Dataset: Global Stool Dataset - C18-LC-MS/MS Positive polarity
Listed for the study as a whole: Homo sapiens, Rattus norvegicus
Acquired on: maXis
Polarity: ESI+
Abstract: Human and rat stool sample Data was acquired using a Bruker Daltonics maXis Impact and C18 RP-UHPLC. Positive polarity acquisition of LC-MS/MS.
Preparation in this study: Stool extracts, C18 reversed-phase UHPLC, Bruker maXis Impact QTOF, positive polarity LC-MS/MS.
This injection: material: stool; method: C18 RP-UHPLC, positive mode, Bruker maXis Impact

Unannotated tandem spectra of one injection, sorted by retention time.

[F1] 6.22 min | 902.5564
m/z,Abund
102.068,30
124.082,31
133.087,100
146.095,30
155.100,22
168.109,11
175.097,11
177.114,68
199.127,9
221.140,15

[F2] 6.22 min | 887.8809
m/z,Abund
102.069,32
124.082,33
133.087,100
146.094,24
155.100,25
168.108,11
175.098,11
177.114,57
199.127,9
221.140,16

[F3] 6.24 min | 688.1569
m/z,Abund
102.066,51
124.079,43
133.084,100
134.087,6
146.091,28
155.096,19
168.104,6
175.093,6
177.109,49
221.134,8

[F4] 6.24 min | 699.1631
m/z,Abund
102.066,49
124.079,43
131.068,7
133.084,100
146.091,32
155.096,21
168.104,8
175.093,7
177.109,52
221.134,9

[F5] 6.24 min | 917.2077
m/z,Abund
102.066,28
124.079,33
133.084,100
146.091,26
155.096,20
168.103,9
175.093,10
177.109,55
199.121,9
221.134,16

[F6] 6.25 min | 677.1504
m/z,Abund
102.066,48
117.090,10
124.078,45
133.084,100
134.087,7
146.091,31
155.096,19
168.104,7
177.109,49
221.134,11

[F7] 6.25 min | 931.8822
m/z,Abund
102.066,29
124.078,33
133.084,100
146.091,25
155.096,22
168.104,11
175.093,11
177.109,62
199.121,12
221.134,15

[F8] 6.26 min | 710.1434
m/z,Abund
102.062,47
124.074,41
131.062,6
133.079,100
146.086,27
155.090,20
168.097,7
175.086,7
177.103,46
221.126,8

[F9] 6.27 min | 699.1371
m/z,Abund
102.062,49
117.084,7
124.074,44
133.079,100
134.082,7
146.086,29
155.090,22
168.097,9
177.102,50
221.126,9

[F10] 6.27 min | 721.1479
m/z,Abund
102.062,44
124.074,47
133.079,100
134.082,6
146.086,28
155.091,22
168.097,8
175.087,6
177.103,51
221.126,9

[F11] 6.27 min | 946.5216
m/z,Abund
102.062,25
124.074,29
133.079,100
146.085,25
155.090,17
168.097,13
175.086,10
177.102,63
199.114,10
221.126,16

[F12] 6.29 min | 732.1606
m/z,Abund
102.063,44
117.086,6
124.075,43
133.080,100
134.083,7
146.087,28
155.092,21
168.099,8
177.104,52
221.128,9

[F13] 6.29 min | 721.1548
m/z,Abund
102.063,49
124.075,45
131.064,7
133.080,100
146.087,27
155.092,21
168.098,9
175.087,8
177.104,49
221.128,9

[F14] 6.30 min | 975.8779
m/z,Abund
102.063,27
124.075,29
133.080,100
146.086,25
155.091,20
168.098,12
175.088,12
177.104,60
199.115,10
221.128,16

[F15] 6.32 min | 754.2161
m/z,Abund
102.069,48
117.092,7
124.082,44
133.088,100
146.095,31
155.101,23
168.109,9
175.097,7
177.114,52
221.140,11

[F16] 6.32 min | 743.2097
m/z,Abund
102.069,46
117.092,6
124.082,39
131.071,6
133.087,100
146.095,30
155.101,21
168.108,8
177.114,50
221.140,10

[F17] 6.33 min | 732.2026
m/z,Abund
102.069,47
124.082,46
133.087,100
146.095,30
155.100,20
168.108,9
175.098,7
177.114,52
199.127,6
221.139,8

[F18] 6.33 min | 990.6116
m/z,Abund
102.068,30
124.082,30
133.087,100
146.095,26
155.100,19
168.108,14
175.097,14
177.114,64
199.127,10
221.140,17

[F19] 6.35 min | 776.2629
m/z,Abund
102.073,45
124.088,42
133.094,100
146.102,29
155.107,23
168.115,9
175.105,7
177.122,53
199.135,7
221.150,12

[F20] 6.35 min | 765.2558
m/z,Abund
102.073,47
117.097,7
124.087,44
133.093,100
146.102,31
155.107,20
168.115,10
175.105,8
177.121,50
221.150,11

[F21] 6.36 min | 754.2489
m/z,Abund
102.073,52
117.097,9
124.087,45
133.093,100
146.101,34
155.107,24
168.116,8
175.105,8
177.121,54
221.150,12

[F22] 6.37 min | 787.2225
m/z,Abund
102.067,42
124.080,40
133.085,100
146.093,30
155.098,21
168.105,8
175.095,8
177.111,50
199.124,7
221.137,10

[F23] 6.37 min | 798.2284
m/z,Abund
102.067,41
117.090,7
124.080,43
133.086,100
146.093,31
155.098,22
168.106,11
177.111,55
199.124,9
221.137,14

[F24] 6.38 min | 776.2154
m/z,Abund
102.067,50
117.090,8
124.080,41
131.069,8
133.085,100
146.092,39
155.098,22
168.105,12
177.111,54
221.136,12

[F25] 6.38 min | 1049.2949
m/z,Abund
102.067,24
124.080,31
133.085,100
146.092,29
155.097,21
168.104,10
175.095,15
177.111,69
199.123,13
221.137,19

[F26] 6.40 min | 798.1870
m/z,Abund
102.061,42
124.073,44
131.062,8
133.078,100
146.085,31
155.090,23
168.096,10
175.086,8
177.102,56
221.125,11

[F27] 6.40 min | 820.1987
m/z,Abund
102.062,41
117.084,7
124.073,42
133.078,100
146.085,29
155.090,22
168.097,11
175.086,8
177.102,59
221.125,14

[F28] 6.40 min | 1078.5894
m/z,Abund
102.061,22
124.073,32
133.078,100
146.085,25
155.089,16
168.096,12
175.085,14
177.102,66
199.113,11
221.125,19

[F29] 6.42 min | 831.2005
m/z,Abund
102.061,39
124.073,40
133.078,100
146.084,30
155.089,22
168.096,11
175.085,8
177.101,58
199.112,8
221.124,12

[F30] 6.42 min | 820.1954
m/z,Abund
102.061,40
124.072,38
133.078,100
146.084,32
155.089,23
168.096,12
175.085,8
177.101,56
199.112,8
221.124,14

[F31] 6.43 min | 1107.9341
m/z,Abund
102.061,20
124.073,27
133.078,100
146.084,23
155.089,15
168.096,12
175.085,12
177.101,68
221.124,21
265.148,10

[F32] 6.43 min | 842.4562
m/z,Abund
102.061,36
124.073,40
133.078,100
146.084,31
155.089,23
168.096,11
175.085,10
177.101,62
199.112,9
221.124,12

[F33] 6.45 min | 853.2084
m/z,Abund
102.061,41
124.072,40
133.077,100
146.083,31
155.088,22
168.095,13
175.084,9
177.100,60
199.111,9
221.123,15

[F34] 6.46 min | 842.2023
m/z,Abund
102.060,42
124.072,41
131.061,10
133.077,100
146.083,32
155.088,25
168.095,12
177.100,58
199.111,9
221.123,13

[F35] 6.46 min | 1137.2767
m/z,Abund
102.060,14
124.071,21
133.077,100
146.083,22
155.088,12
168.094,10
175.084,13
177.100,62
199.111,9
221.123,18

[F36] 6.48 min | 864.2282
m/z,Abund
102.062,39
117.085,9
124.074,39
133.079,100
146.086,33
155.091,21
168.097,13
175.087,8
177.103,58
221.126,12

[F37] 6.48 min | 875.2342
m/z,Abund
102.063,35
124.074,42
133.079,100
146.086,31
155.091,21
168.098,12
175.087,9
177.103,51
199.115,8
221.127,13

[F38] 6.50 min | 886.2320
m/z,Abund
102.061,33
124.073,40
133.078,100
146.085,31
155.089,20
168.096,13
175.085,10
177.101,54
199.112,8
221.124,15

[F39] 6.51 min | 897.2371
m/z,Abund
102.061,38
124.073,40
133.078,100
146.085,34
155.089,21
168.096,13
175.085,9
177.101,58
199.113,9
221.125,15

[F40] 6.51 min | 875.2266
m/z,Abund
102.061,33
124.073,39
133.078,100
146.084,30
155.089,20
168.096,14
175.084,8
177.101,58
199.113,12
221.124,15

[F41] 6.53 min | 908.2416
m/z,Abund
102.061,34
124.072,37
131.061,10
133.077,100
146.084,32
155.088,25
168.095,13
177.101,66
199.111,11
221.124,17

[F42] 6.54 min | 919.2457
m/z,Abund
102.061,34
124.072,40
131.062,9
133.077,100
146.084,33
155.089,21
168.096,13
175.084,11
177.100,65
221.123,15

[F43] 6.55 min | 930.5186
m/z,Abund
102.063,32
117.085,9
124.075,36
133.080,100
146.086,32
155.091,20
168.098,13
175.087,11
177.103,59
221.127,15

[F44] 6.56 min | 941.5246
m/z,Abund
102.063,30
124.075,37
131.063,9
133.080,100
146.087,33
155.092,19
168.098,13
175.088,11
177.104,61
221.128,18

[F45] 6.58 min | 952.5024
m/z,Abund
102.060,37
124.071,42
133.076,100
146.082,29
155.087,21
168.094,15
175.082,11
177.098,63
199.109,12
221.121,18

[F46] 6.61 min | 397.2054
m/z,Abund
102.057,78
124.065,85
133.072,83
141.054,100
148.046,85
174.059,90
181.899,81
271.181,81
288.857,93
302.085,81

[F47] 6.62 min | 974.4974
m/z,Abund
102.058,32
113.049,9
124.069,39
133.073,100
146.080,31
155.084,22
168.090,15
175.080,11
177.095,65
221.117,19

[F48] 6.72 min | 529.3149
m/z,Abund
102.066,47
115.073,14
124.078,37
133.085,100
146.092,20
155.098,11
168.105,13
175.090,10
177.109,36
221.138,11

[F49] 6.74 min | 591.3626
m/z,Abund
102.068,46
124.081,35
133.087,100
144.077,30
146.093,23
177.112,61
180.103,45
301.156,83
343.167,66
344.168,23

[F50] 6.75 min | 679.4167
m/z,Abund
102.068,39
124.081,46
133.087,100
144.077,27
146.094,32
155.099,17
166.090,26
177.114,67
188.105,17
221.140,22

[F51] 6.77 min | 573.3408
m/z,Abund
102.066,54
124.078,47
131.067,9
133.084,100
146.092,32
155.097,14
168.103,9
174.069,11
177.110,53
221.135,10

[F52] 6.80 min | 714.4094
m/z,Abund
102.064,62
124.077,48
133.082,100
144.073,36
146.089,26
166.084,41
177.107,67
188.099,27
210.108,22
613.330,14

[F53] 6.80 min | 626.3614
m/z,Abund
102.065,52
124.076,55
133.082,100
144.073,36
146.089,32
166.086,36
168.101,17
177.107,77
221.132,17
623.014,38

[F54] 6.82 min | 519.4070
m/z,Abund
102.066,10
128.104,18
133.084,19
142.937,7
145.131,39
146.090,9
177.109,19
501.399,49
502.403,11
519.408,100

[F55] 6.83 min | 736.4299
m/z,Abund
102.065,44
124.078,49
133.083,100
146.090,50
155.097,23
166.087,39
177.109,90
188.100,42
221.132,21
232.123,20

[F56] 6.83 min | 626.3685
m/z,Abund
102.066,39
124.079,51
133.084,100
144.074,19
146.092,38
155.096,18
166.087,23
177.108,70
188.101,18
623.022,28

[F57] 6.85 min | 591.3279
m/z,Abund
102.066,36
124.078,34
133.084,100
146.092,31
177.110,39
180.100,22
300.142,16
301.148,22
343.162,67
344.164,17

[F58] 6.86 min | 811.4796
m/z,Abund
102.067,38
133.083,100
144.073,44
146.092,44
155.100,26
166.086,24
168.108,26
177.109,46
210.112,28
385.301,47

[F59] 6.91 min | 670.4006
m/z,Abund
102.067,53
124.080,49
133.085,100
144.075,36
146.094,38
166.087,34
168.105,28
177.111,73
221.136,20
393.206,18

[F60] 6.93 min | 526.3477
m/z,Abund
102.065,52
124.080,38
133.084,100
145.098,30
155.097,27
177.108,33
241.186,32
351.298,33
369.305,25
473.314,27

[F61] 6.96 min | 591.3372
m/z,Abund
102.064,59
124.077,46
133.082,100
144.073,22
146.090,42
155.093,19
177.107,49
221.132,23
343.157,40
344.159,13

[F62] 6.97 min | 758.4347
m/z,Abund
102.065,43
124.079,40
133.081,100
144.073,28
146.090,35
155.095,25
166.085,23
168.104,17
177.107,48
221.130,27

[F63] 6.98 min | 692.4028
m/z,Abund
102.066,35
124.078,54
133.084,100
144.074,27
146.091,27
155.096,19
166.087,25
177.109,52
188.099,17
221.134,16

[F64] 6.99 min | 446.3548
m/z,Abund
131.084,9
133.082,16
147.116,8
161.132,10
175.149,8
184.116,8
211.148,8
213.167,9
357.277,10
446.356,100

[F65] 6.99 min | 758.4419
m/z,Abund
102.066,44
124.078,50
133.084,100
144.074,30
146.090,33
166.087,33
168.103,18
177.109,60
188.100,19
221.135,19

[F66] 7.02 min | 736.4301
m/z,Abund
102.065,53
124.078,50
133.084,100
144.074,53
146.091,41
166.087,36
175.088,32
177.110,68
188.100,44
221.134,34

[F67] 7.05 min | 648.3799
m/z,Abund
102.066,76
115.073,12
124.079,61
133.084,100
144.075,23
146.091,42
155.096,18
166.088,18
177.108,63
188.100,15

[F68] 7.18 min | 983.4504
m/z,Abund
397.270,46
416.317,20
473.353,21
508.323,24
511.199,48
512.209,22
529.213,65
885.485,100
886.485,33
887.483,36

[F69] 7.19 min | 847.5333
m/z,Abund
133.083,13
149.130,7
188.095,7
215.176,7
221.148,5
243.210,5
247.177,8
339.264,10
357.276,100
358.279,35

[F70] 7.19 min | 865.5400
m/z,Abund
175.147,4
215.174,5
339.265,11
340.270,5
357.276,100
358.278,28
359.280,5
375.287,4
376.295,3
397.269,4

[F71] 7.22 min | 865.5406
m/z,Abund
149.129,3
215.175,6
275.195,3
321.254,4
339.264,14
340.269,4
357.275,100
358.278,28
359.283,4
375.285,5

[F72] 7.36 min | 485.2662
m/z,Abund
109.062,14
111.082,9
133.103,10
162.111,100
337.259,12
359.294,11
413.298,10
426.190,23
429.216,11
467.274,11

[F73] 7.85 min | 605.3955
m/z,Abund
309.254,35
355.265,44
392.246,63
392.744,46
401.251,100
401.756,67
402.255,21
410.257,44
410.756,34
447.241,36

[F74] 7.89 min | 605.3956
m/z,Abund
133.085,66
177.111,48
309.249,49
392.244,92
392.748,44
400.751,38
401.254,100
401.747,81
409.247,63
410.256,51

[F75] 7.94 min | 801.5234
m/z,Abund
355.261,2
373.273,4
391.282,4
392.284,2
411.249,100
412.252,33
413.264,83
414.267,22
415.270,4
431.273,3

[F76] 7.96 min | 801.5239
m/z,Abund
355.260,4
373.271,7
391.283,7
392.289,3
411.249,72
412.252,22
413.265,100
414.267,22
415.271,3
431.275,3

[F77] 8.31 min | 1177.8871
m/z,Abund
339.268,12
357.282,100
358.283,64
359.285,7
375.290,43
376.293,9
393.299,4
767.580,4
785.595,26
786.596,16

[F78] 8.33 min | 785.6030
m/z,Abund
195.138,7
215.181,8
221.155,7
247.170,6
321.259,6
339.270,20
357.285,100
358.285,81
359.286,8
375.291,9

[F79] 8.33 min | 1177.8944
m/z,Abund
339.270,19
357.285,100
358.285,81
359.287,9
375.292,58
376.294,12
393.301,5
767.585,5
785.600,28
786.602,22

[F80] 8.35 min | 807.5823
m/z,Abund
357.281,13
358.284,4
413.270,30
414.273,9
415.286,100
416.289,29
417.291,4
433.295,11
434.299,4
608.925,2

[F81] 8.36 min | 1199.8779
m/z,Abund
413.269,13
414.274,4
415.286,100
416.288,28
417.292,5
433.295,13
434.299,3
807.581,13
808.585,9
809.582,3

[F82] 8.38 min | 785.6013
m/z,Abund
215.180,6
321.259,5
337.254,5
339.271,14
355.266,13
357.285,100
358.285,50
359.288,6
373.276,7
375.291,5

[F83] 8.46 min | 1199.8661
m/z,Abund
413.265,14
414.267,3
415.281,100
416.286,26
417.286,4
433.292,14
434.293,5
807.574,13
808.575,8
809.580,2

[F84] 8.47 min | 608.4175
m/z,Abund
124.081,16
133.084,13
215.181,13
357.277,100
358.281,27
429.227,23
431.247,33
447.242,32
449.255,37
450.260,13

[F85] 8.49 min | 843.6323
m/z,Abund
287.199,5
357.277,17
379.301,4
395.293,6
397.309,100
398.312,37
399.315,4
415.319,69
416.323,19
417.328,3

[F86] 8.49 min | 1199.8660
m/z,Abund
413.265,9
414.271,3
415.281,100
416.284,31
417.285,6
433.292,16
434.295,5
807.573,16
808.578,9
809.579,3

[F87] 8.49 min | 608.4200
m/z,Abund
133.088,12
275.203,12
357.278,100
358.277,32
431.244,30
432.246,13
447.240,26
449.256,37
450.260,12
467.270,15

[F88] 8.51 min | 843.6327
m/z,Abund
357.277,17
358.281,4
395.295,4
397.309,100
398.312,32
399.318,6
413.304,6
415.319,58
416.322,20
417.322,4

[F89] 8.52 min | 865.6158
m/z,Abund
357.279,2
397.308,4
413.263,7
416.321,3
469.367,2
471.305,14
472.312,3
473.322,100
474.325,37
475.327,9

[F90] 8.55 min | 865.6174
m/z,Abund
413.268,13
414.263,7
416.320,3
471.310,17
472.313,7
473.240,3
473.324,100
474.329,36
475.325,5
491.338,4

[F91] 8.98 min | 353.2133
m/z,Abund
149.022,7
149.041,8
151.110,8
167.138,8
177.097,8
179.033,100
180.037,14
197.047,10
223.028,8
245.078,9

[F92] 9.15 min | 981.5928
m/z,Abund
155.068,9
548.334,23
549.340,7
566.347,40
567.351,14
591.316,11
673.418,12
691.428,100
692.430,39
693.432,10

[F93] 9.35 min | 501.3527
m/z,Abund
129.068,10
131.062,9
171.114,10
459.245,9
466.272,47
467.282,16
469.768,10
484.280,14
499.376,15
501.355,100

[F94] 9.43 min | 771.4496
m/z,Abund
124.075,10
133.087,14
147.043,6
175.084,6
279.216,7
410.696,7
447.212,6
473.166,8
713.442,7
771.449,100

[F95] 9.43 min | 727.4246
m/z,Abund
143.064,5
144.077,9
177.107,11
190.119,8
279.814,6
293.201,12
345.192,5
689.539,5
701.387,5
727.424,100

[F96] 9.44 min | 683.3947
m/z,Abund
124.079,7
133.085,5
144.078,7
166.087,7
177.108,5
188.100,7
221.143,5
479.238,5
625.388,5
683.396,100

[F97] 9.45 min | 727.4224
m/z,Abund
133.091,7
177.112,13
210.115,8
234.064,7
293.211,8
322.277,9
337.208,6
362.183,8
582.365,7
727.420,100

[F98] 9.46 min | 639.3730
m/z,Abund
124.075,8
133.084,13
144.077,11
146.098,8
166.089,7
175.099,5
177.113,5
188.099,5
581.363,6
639.370,100

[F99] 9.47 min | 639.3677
m/z,Abund
124.077,7
133.085,15
144.077,6
166.087,6
188.101,4
221.132,5
369.249,4
425.233,4
581.355,6
639.368,100

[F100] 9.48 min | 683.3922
m/z,Abund
102.065,8
133.082,10
144.076,11
145.016,7
166.084,10
177.109,11
211.120,7
236.087,7
680.405,8
683.393,100
